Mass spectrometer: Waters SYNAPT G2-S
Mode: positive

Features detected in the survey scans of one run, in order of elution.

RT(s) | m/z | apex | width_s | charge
822 | 297.874 | 2.3e2 | 44 | -
822 | 115.940 | 2.2e2 | 39 | -
822 | 104.959 | 2.0e2 | 16 | -
822 | 329.846 | 2.0e2 | 36 | -
822 | 234.942 | 1.9e2 | 36 | -
822 | 220.924 | 1.7e2 | 31 | -
827 | 149.957 | 8.7e2 | 32 | -
827 | 127.978 | 6.8e2 | 39 | -
827 | 234.862 | 6.8e2 | 32 | -
827 | 157.961 | 5.8e2 | 20 | -
827 | 191.983 | 3.9e2 | 36 | -
827 | 140.971 | 3.9e2 | 21 | -
827 | 131.964 | 3.8e2 | 16 | -
827 | 357.841 | 3.8e2 | 60 | -
827 | 246.861 | 3.6e2 | 39 | -
827 | 192.930 | 3.2e2 | 39 | -
827 | 152.923 | 2.7e2 | 52 | -
827 | 110.961 | 2.6e2 | 32 | -
827 | 210.408 | 2.4e2 | 20 | -
827 | 187.405 | 2.2e2 | 28 | -
827 | 170.982 | 2.2e2 | 47 | -
827 | 192.922 | 2.1e2 | 49 | -
827 | 347.817 | 2.0e2 | 24 | -
827 | 171.420 | 2.0e2 | 24 | -
827 | 145.107 | 1.9e2 | 39 | -
827 | 119.090 | 1.8e2 | 35 | -
827 | 135.946 | 1.7e2 | 31 | -
827 | 145.469 | 1.4e2 | 23 | -
830 | 196.912 | 9.2e2 | 32 | -
830 | 276.884 | 9.2e2 | 41 | 1
830 | 307.859 | 8.3e2 | 28 | -
830 | 222.959 | 7.8e2 | 32 | -
830 | 160.964 | 7.7e2 | 39 | -
830 | 124.976 | 6.0e2 | 24 | -
830 | 115.979 | 5.3e2 | 35 | -
830 | 321.886 | 4.0e2 | 60 | -
830 | 166.934 | 3.4e2 | 36 | -
830 | 169.932 | 3.1e2 | 28 | -
830 | 190.952 | 2.7e2 | 32 | -
830 | 173.870 | 2.4e2 | 21 | -
830 | 156.993 | 2.3e2 | 28 | -
830 | 114.935 | 2.2e2 | 28 | -
830 | 301.077 | 1.6e2 | 44 | -
830 | 130.943 | 1.2e2 | 36 | -
835 | 145.930 | 7.3e2 | 75 | -
835 | 224.908 | 3.7e2 | 20 | -
835 | 293.857 | 3.6e2 | 31 | -
835 | 149.907 | 3.4e2 | 24 | -
835 | 280.870 | 2.5e2 | 20 | -
835 | 227.883 | 2.3e2 | 59 | -
835 | 471.786 | 2.2e2 | 36 | -
835 | 167.057 | 2.2e2 | 39 | -
835 | 339.899 | 2.0e2 | 28 | -
839 | 269.914 | 3.9e2 | 36 | -
839 | 226.965 | 2.4e2 | 20 | -
839 | 385.836 | 2.4e2 | 55 | -
839 | 154.991 | 2.1e2 | 36 | -
839 | 337.864 | 1.9e2 | 36 | -
839 | 165.924 | 1.9e2 | 34 | -
839 | 116.928 | 1.8e2 | 36 | -
839 | 246.083 | 1.8e2 | 16 | -
839 | 152.921 | 1.6e2 | 23 | -
839 | 211.106 | 1.4e2 | 32 | -
839 | 315.843 | 1.4e2 | 15 | -
842 | 247.129 | 5.8e2 | 47 | -
842 | 263.863 | 4.2e2 | 49 | -
842 | 233.914 | 2.8e2 | 36 | -
842 | 207.986 | 2.3e2 | 52 | -
842 | 168.918 | 2.0e2 | 68 | -
842 | 280.865 | 1.9e2 | 41 | -
842 | 248.959 | 1.8e2 | 36 | -
842 | 178.909 | 1.6e2 | 36 | -
847 | 197.908 | 3.9e2 | 63 | -
847 | 235.938 | 1.4e2 | 23 | -
850 | 245.893 | 9.5e2 | 28 | -
850 | 219.135 | 2.9e2 | 32 | -
850 | 389.817 | 2.3e2 | 23 | -
850 | 277.886 | 1.9e2 | 32 | -
850 | 289.914 | 1.6e2 | 28 | -
855 | 114.965 | 3.8e2 | 21 | -
855 | 127.973 | 3.4e2 | 75 | -
855 | 282.277 | 2.4e2 | 31 | -
855 | 219.932 | 2.1e2 | 28 | -
855 | 325.866 | 1.7e2 | 36 | -
855 | 266.916 | 1.6e2 | 67 | -
858 | 141.065 | 1.8e2 | 34 | -
858 | 202.962 | 1.6e2 | 28 | -
858 | 267.158 | 1.3e2 | 31 | -
863 | 246.908 | 1.2e2 | 23 | -
863 | 310.937 | 1.0e2 | 28 | -
866 | 201.957 | 5.7e2 | 75 | -
866 | 180.917 | 1.8e2 | 20 | -
866 | 239.128 | 1.2e2 | 32 | -
870 | 143.969 | 2.8e2 | 55 | -
870 | 304.260 | 1.3e2 | 28 | -
874 | 211.109 | 1.9e2 | 20 | -
874 | 109.103 | 9.2e1 | 23 | -
878 | 313.082 | 5.2e2 | 24 | -
878 | 232.986 | 2.8e2 | 16 | -
